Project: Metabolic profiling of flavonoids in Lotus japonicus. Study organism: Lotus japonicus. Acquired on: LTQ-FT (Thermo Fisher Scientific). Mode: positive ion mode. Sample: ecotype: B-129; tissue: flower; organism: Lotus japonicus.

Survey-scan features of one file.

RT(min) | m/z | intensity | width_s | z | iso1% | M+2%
9.23 | 245.1150 | 7.0e3 | 50 | - | - | -
9.23 | 1204.7978 | 5.6e3 | 45 | - | - | -
9.30 | 475.1772 | 7.6e3 | 57 | - | - | -
9.36 | 381.0358 | 5.1e3 | 64 | - | - | -
9.43 | 308.0912 | 1.8e4 | 37 | - | - | -
9.43 | 235.1803 | 1.1e4 | 21 | - | - | -
9.50 | 348.0691 | 1.6e4 | 29 | - | - | -
9.50 | 271.1879 | 1.0e4 | 56 | - | - | -
9.50 | 381.1326 | 6.9e3 | 37 | - | - | -
9.57 | 294.2639 | 1.5e4 | 121 | - | - | -
9.57 | 1139.5770 | 7.5e3 | 81 | - | - | -
9.57 | 305.1421 | 6.5e3 | 71 | - | - | -
9.57 | 374.8986 | 2.7e3 | 41 | - | - | -
9.71 | 610.2716 | 8.8e3 | 214 | - | - | -
9.71 | 250.2094 | 8.0e3 | 86 | - | - | -
9.71 | 207.1592 | 7.4e3 | 69 | - | - | -
9.71 | 559.8641 | 4.3e3 | 89 | - | - | -
9.78 | 562.3337 | 1.1e4 | 69 | - | - | -
9.78 | 811.3974 | 7.1e3 | 37 | - | - | -
9.78 | 1103.6626 | 5.3e3 | 66 | - | - | -
9.78 | 374.5652 | 4.3e3 | 57 | - | - | -
9.85 | 365.1056 | 2.4e4 | 118 | - | - | -
9.85 | 381.0747 | 9.6e3 | 66 | - | - | -
9.85 | 378.0302 | 8.7e3 | 41 | - | - | -
9.85 | 362.0974 | 7.8e3 | 20 | - | - | -
9.85 | 540.6126 | 7.8e3 | 61 | - | - | -
9.85 | 382.0829 | 6.3e3 | 72 | - | - | -
9.85 | 405.2121 | 5.3e3 | 32 | - | - | -
9.92 | 570.3282 | 2.7e4 | 33 | - | - | -
9.92 | 816.9861 | 1.6e4 | 24 | - | - | -
9.92 | 814.9890 | 1.3e4 | 20 | - | - | -
9.92 | 379.8902 | 8.3e3 | 93 | - | - | -
9.92 | 707.2224 | 5.9e3 | 37 | - | - | -
9.98 | 271.1879 | 1.4e4 | 37 | - | - | -
9.98 | 405.4590 | 7.5e3 | 189 | - | - | -
10.05 | 294.2640 | 1.4e4 | 56 | - | - | -
10.05 | 550.8412 | 6.6e3 | 85 | - | - | -
10.19 | 245.1150 | 5.0e3 | 48 | - | - | -
10.26 | 1140.5789 | 5.1e3 | 32 | - | - | -
10.26 | 280.9195 | 4.2e3 | 60 | - | - | -
10.32 | 287.1619 | 1.8e4 | 19 | - | - | -
10.32 | 1141.6144 | 1.3e4 | 32 | 1 | 33 | -
10.32 | 542.1399 | 9.7e3 | 19 | - | - | -
10.32 | 305.1419 | 5.9e3 | 72 | - | - | -
10.38 | 266.2326 | 2.4e4 | 56 | 1 | 24 | -
10.38 | 348.0692 | 2.3e4 | 43 | - | - | -
10.38 | 570.3278 | 2.2e4 | 40 | - | - | -
10.38 | 380.2170 | 5.1e3 | 19 | - | - | -
10.38 | 1204.8002 | 2.8e3 | 15 | - | - | -
10.44 | 378.0302 | 1.1e4 | 39 | - | - | -
10.44 | 559.3673 | 4.7e3 | 19 | - | - | -
10.51 | 570.3311 | 1.7e4 | 24 | - | - | -
10.51 | 284.9127 | 4.0e3 | 60 | - | - | -
10.51 | 380.2250 | 3.7e3 | 19 | - | - | -
10.58 | 250.2093 | 6.2e3 | 55 | - | - | -
10.64 | 360.1502 | 3.3e4 | 144 | - | - | -
10.64 | 365.1056 | 2.6e4 | 63 | - | - | -
10.64 | 613.1599 | 1.8e4 | 71 | - | - | -
10.64 | 818.9160 | 6.2e3 | 90 | - | - | -
10.71 | 332.0952 | 1.1e4 | 36 | - | - | -
10.77 | 230.9901 | 2.7e4 | 23 | - | - | -
10.77 | 557.1199 | 1.6e4 | 44 | - | - | -
10.77 | 383.0662 | 1.5e4 | 19 | - | - | -
10.77 | 479.0796 | 1.5e4 | 20 | - | - | -
10.77 | 407.0436 | 1.4e4 | 20 | - | - | -
10.77 | 446.9751 | 1.3e4 | 16 | - | - | -
10.77 | 215.0162 | 1.3e4 | 27 | - | - | -
10.77 | 615.0228 | 1.1e4 | 24 | - | - | -
10.77 | 478.1417 | 9.9e3 | 19 | - | - | -
10.77 | 381.0359 | 8.3e3 | 24 | - | - | -
10.77 | 551.3439 | 6.3e3 | 75 | - | - | -
10.77 | 367.2299 | 5.9e3 | 20 | 3 | 78 | -
10.84 | 1101.6560 | 3.5e4 | 123 | 1 | 64 | 23
10.84 | 551.3521 | 3.4e4 | 100 | - | - | -
10.84 | 404.0350 | 3.3e4 | 16 | - | - | -
10.84 | 308.0213 | 3.0e4 | 16 | - | - | -
10.84 | 550.8492 | 2.5e4 | 87 | 1 | 42 | -
10.84 | 407.0308 | 2.4e4 | 23 | - | - | -
10.84 | 1104.7071 | 1.9e4 | 23 | - | - | -
10.84 | 235.1805 | 1.8e4 | 52 | - | - | -
10.84 | 540.6128 | 1.6e4 | 23 | 3 | 59 | -
10.84 | 599.0579 | 1.5e4 | 24 | - | - | -
10.84 | 210.0609 | 1.4e4 | 28 | - | - | -
10.84 | 597.0644 | 1.1e4 | 39 | - | - | -
10.90 | 409.0196 | 1.6e4 | 24 | - | - | -
10.90 | 304.6408 | 1.4e4 | 75 | 2 | 47 | -
10.90 | 307.0832 | 1.3e4 | 31 | - | - | -
10.90 | 379.0386 | 1.2e4 | 71 | - | - | -
10.90 | 423.0086 | 7.1e3 | 39 | - | - | -
10.90 | 367.2385 | 3.6e3 | 31 | - | - | -
10.97 | 573.0980 | 1.9e4 | 59 | - | - | -
10.97 | 367.2298 | 4.6e3 | 91 | - | - | -
11.03 | 304.6425 | 1.0e4 | 48 | - | - | -
11.03 | 1119.6846 | 5.4e3 | 64 | - | - | -
11.03 | 374.5648 | 5.4e3 | 24 | 3 | 86 | -
11.03 | 559.8598 | 4.7e3 | 64 | - | - | -
11.10 | 818.9827 | 2.7e4 | 28 | 1 | 37 | 36
11.10 | 812.9916 | 1.7e4 | 43 | - | - | -
11.10 | 1146.7553 | 1.6e4 | 99 | - | - | -
11.10 | 817.9896 | 1.4e4 | 24 | - | - | -
11.10 | 405.4614 | 6.1e3 | 44 | - | - | -
11.17 | 266.2325 | 2.3e4 | 51 | - | - | -
11.17 | 1125.6409 | 1.2e4 | 163 | - | - | -
11.17 | 287.1617 | 1.2e4 | 32 | - | - | -
11.17 | 250.2091 | 5.6e3 | 48 | - | - | -
11.23 | 294.2638 | 1.3e4 | 44 | - | - | -
11.30 | 570.3264 | 1.7e4 | 28 | - | - | -
11.30 | 1142.6596 | 1.4e4 | 32 | - | - | -
11.30 | 305.1426 | 5.8e3 | 55 | - | - | -
11.30 | 379.8833 | 5.0e3 | 24 | - | - | -
11.37 | 287.1620 | 1.2e4 | 36 | - | - | -
11.37 | 207.1590 | 7.2e3 | 78 | - | - | -
11.43 | 1147.7580 | 1.4e4 | 59 | - | - | -
11.43 | 203.0948 | 2.3e3 | 24 | - | - | -
11.50 | 380.0323 | 2.3e4 | 114 | - | - | -
11.50 | 815.9919 | 1.3e4 | 28 | - | - | -
11.50 | 1124.6090 | 6.1e3 | 52 | - | - | -
11.50 | 617.0881 | 5.3e3 | 28 | - | - | -
11.50 | 1101.6266 | 4.0e3 | 59 | - | - | -
11.50 | 407.4954 | 3.9e3 | 16 | - | - | -
11.57 | 407.0309 | 2.2e4 | 16 | - | - | -
11.57 | 381.1328 | 1.9e4 | 28 | - | - | -
11.57 | 230.9902 | 1.7e4 | 20 | - | - | -
11.57 | 235.1804 | 1.5e4 | 16 | - | - | -
11.57 | 383.0660 | 1.5e4 | 28 | - | - | -
11.57 | 409.0196 | 1.2e4 | 20 | - | - | -
11.57 | 540.6129 | 9.0e3 | 59 | - | - | -
11.63 | 365.1054 | 1.8e4 | 28 | - | - | -
11.63 | 280.9190 | 3.1e3 | 36 | - | - | -
11.70 | 381.0735 | 4.7e3 | 56 | - | - | -
11.70 | 267.2353 | 3.7e3 | 16 | - | - | -
11.76 | 294.2638 | 1.5e4 | 40 | - | - | -
11.76 | 1123.6043 | 7.9e3 | 155 | - | - | -
11.83 | 1109.6633 | 5.1e3 | 32 | - | - | -
11.96 | 365.1055 | 1.4e4 | 47 | - | - | -
11.96 | 271.1880 | 1.4e4 | 91 | - | - | -
11.96 | 250.2094 | 7.5e3 | 60 | - | - | -
11.96 | 224.1853 | 7.1e3 | 43 | - | - | -
11.96 | 570.3156 | 6.4e3 | 40 | - | - | -
12.03 | 266.2325 | 2.8e4 | 20 | 1 | 15 | -
12.03 | 348.0686 | 2.1e4 | 12 | - | - | -
12.03 | 235.1805 | 1.4e4 | 54 | - | - | -
12.03 | 551.8551 | 1.0e4 | 95 | - | - | -
12.03 | 562.8365 | 8.1e3 | 84 | - | - | -
12.10 | 391.2845 | 9.2e3 | 46 | - | - | -
12.10 | 613.3209 | 8.8e3 | 20 | - | - | -
12.17 | 551.3431 | 4.7e3 | 30 | - | - | -
12.17 | 271.1854 | 3.0e3 | 62 | - | - | -
12.23 | 378.0248 | 3.0e3 | 43 | - | - | -
12.29 | 381.0796 | 1.7e4 | 31 | - | - | -
12.29 | 374.8925 | 6.4e3 | 152 | - | - | -
12.29 | 812.4195 | 5.7e3 | 35 | - | - | -
12.29 | 380.2240 | 4.3e3 | 75 | - | - | -
12.35 | 1124.6409 | 3.2e4 | 215 | - | - | -
12.35 | 496.1235 | 2.3e4 | 31 | - | - | -
12.35 | 287.1618 | 1.7e4 | 35 | - | - | -
12.35 | 305.1407 | 4.7e3 | 134 | - | - | -
12.42 | 810.8952 | 1.1e4 | 260 | - | - | -
12.42 | 1139.5784 | 6.0e3 | 43 | - | - | -
12.42 | 380.2209 | 4.8e3 | 65 | - | - | -
12.49 | 405.4545 | 5.9e3 | 234 | - | - | -
12.55 | 333.0605 | 3.1e4 | 16 | - | - | -
12.55 | 528.1239 | 2.7e4 | 37 | - | - | -
12.55 | 613.3211 | 7.8e3 | 19 | - | - | -
12.59 | 333.0694 | 1.6e4 | 22 | - | - | -
12.59 | 357.0271 | 1.5e4 | 22 | - | - | -
12.59 | 240.0575 | 1.5e4 | 17 | - | - | -
12.59 | 318.0990 | 9.4e3 | 30 | - | - | -
12.59 | 1109.6629 | 6.7e3 | 83 | - | - | -
12.59 | 305.1442 | 5.1e3 | 29 | - | - | -
12.64 | 317.0831 | 2.3e4 | 26 | - | - | -
12.64 | 359.0242 | 1.0e4 | 26 | - | - | -
12.68 | 570.3269 | 2.4e4 | 77 | - | - | -
12.68 | 405.2082 | 1.0e4 | 344 | - | - | -
12.68 | 379.8821 | 7.5e3 | 69 | - | - | -
12.68 | 374.5651 | 7.1e3 | 103 | - | - | -
12.73 | 512.1464 | 1.3e4 | 33 | - | - | -
12.73 | 405.4589 | 9.1e3 | 52 | - | - | -
12.73 | 284.9154 | 3.2e3 | 21 | - | - | -
12.77 | 333.0606 | 3.0e4 | 21 | - | - | -
12.77 | 235.1805 | 1.1e4 | 20 | - | - | -
12.77 | 484.1071 | 7.1e3 | 17 | - | - | -
12.77 | 280.9191 | 3.1e3 | 28 | - | - | -
12.82 | 349.0329 | 9.6e3 | 30 | - | - | -
12.86 | 295.1137 | 3.7e4 | 16 | - | - | -
12.86 | 480.1065 | 3.3e4 | 26 | - | - | -
12.86 | 240.0566 | 1.4e4 | 30 | - | - | -
12.86 | 379.0386 | 1.0e4 | 113 | - | - | -
12.92 | 380.0322 | 1.8e4 | 56 | - | - | -
12.92 | 374.5610 | 7.0e3 | 258 | - | - | -
12.99 | 249.2058 | 3.4e4 | 34 | - | - | -
12.99 | 271.1880 | 1.2e4 | 17 | - | - | -
12.99 | 818.4122 | 6.5e3 | 17 | - | - | -
13.04 | 559.3536 | 3.6e3 | 22 | - | - | -
13.10 | 338.2539 | 2.8e4 | 18 | - | - | -
13.10 | 746.3289 | 1.4e4 | 115 | - | - | -
13.10 | 203.0949 | 4.2e3 | 111 | - | - | -
13.16 | 610.2716 | 1.2e4 | 87 | - | - | -
13.16 | 367.2334 | 6.1e3 | 84 | - | - | -
13.16 | 405.2114 | 5.8e3 | 159 | - | - | -
